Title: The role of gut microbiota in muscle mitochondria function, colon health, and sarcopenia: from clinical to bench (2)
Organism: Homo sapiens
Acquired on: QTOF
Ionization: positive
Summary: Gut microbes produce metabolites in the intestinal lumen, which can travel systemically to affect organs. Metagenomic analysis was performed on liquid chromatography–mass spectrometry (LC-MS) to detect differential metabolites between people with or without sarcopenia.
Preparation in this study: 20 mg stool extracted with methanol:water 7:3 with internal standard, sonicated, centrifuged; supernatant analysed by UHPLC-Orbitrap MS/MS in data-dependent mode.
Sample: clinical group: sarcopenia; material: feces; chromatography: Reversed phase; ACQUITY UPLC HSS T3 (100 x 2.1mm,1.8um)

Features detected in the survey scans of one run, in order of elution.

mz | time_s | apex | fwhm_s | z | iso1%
674.1 | 330 | 4.8e2 | 2 | - | -
1088.3 | 330 | 4.6e2 | 2 | 1 | 83
831.2 | 330 | 4.6e2 | 3 | - | -
1090.0 | 330 | 4.6e2 | 2 | - | -
334.3 | 330 | 4.6e2 | 3 | - | -
423.1 | 330 | 4.4e2 | 3 | - | -
669.9 | 330 | 3.0e2 | 3 | - | -
1096.0 | 331 | 1.9e3 | 3 | 1 | 69
837.5 | 331 | 1.8e3 | 3 | - | -
828.0 | 331 | 1.6e3 | 3 | 1 | 48
839.0 | 331 | 1.5e3 | 3 | 1 | 62
430.3 | 331 | 1.2e3 | 7 | 1 | 27
826.0 | 331 | 1.1e3 | 3 | 1 | 54
1095.3 | 331 | 1.1e3 | 3 | 1 | 99
461.1 | 331 | 1.1e3 | 3 | 1 | 32
828.3 | 331 | 1.0e3 | 3 | 1 | 66
666.6 | 331 | 1.0e3 | 3 | - | -
675.4 | 331 | 8.3e2 | 2 | - | -
839.3 | 331 | 8.3e2 | 3 | 1 | 54
832.8 | 331 | 7.9e2 | 3 | - | -
831.5 | 331 | 7.6e2 | 3 | 1 | 74
664.6 | 331 | 6.6e2 | 3 | - | -
675.2 | 331 | 6.3e2 | 3 | - | -
207.1 | 331 | 6.0e2 | 3 | - | -
664.4 | 331 | 4.9e2 | 3 | - | -
403.1 | 331 | 4.4e2 | 3 | - | -
463.1 | 331 | 4.3e2 | 3 | - | -
838.3 | 331 | 1.7e3 | 3 | 1 | 60
674.5 | 331 | 1.5e3 | 3 | 1 | 58
837.8 | 331 | 1.3e3 | 3 | - | -
674.6 | 331 | 9.8e2 | 3 | 1 | 51
683.1 | 331 | 8.7e2 | 3 | 1 | 48
674.3 | 331 | 8.4e2 | 3 | 1 | 51
843.8 | 331 | 7.7e2 | 2 | - | -
842.5 | 331 | 7.3e2 | 3 | 1 | 78
844.0 | 331 | 7.2e2 | 2 | - | -
664.8 | 331 | 7.1e2 | 2 | - | -
674.8 | 331 | 6.8e2 | 2 | - | -
673.6 | 331 | 6.5e2 | 3 | - | -
842.8 | 331 | 5.8e2 | 3 | - | -
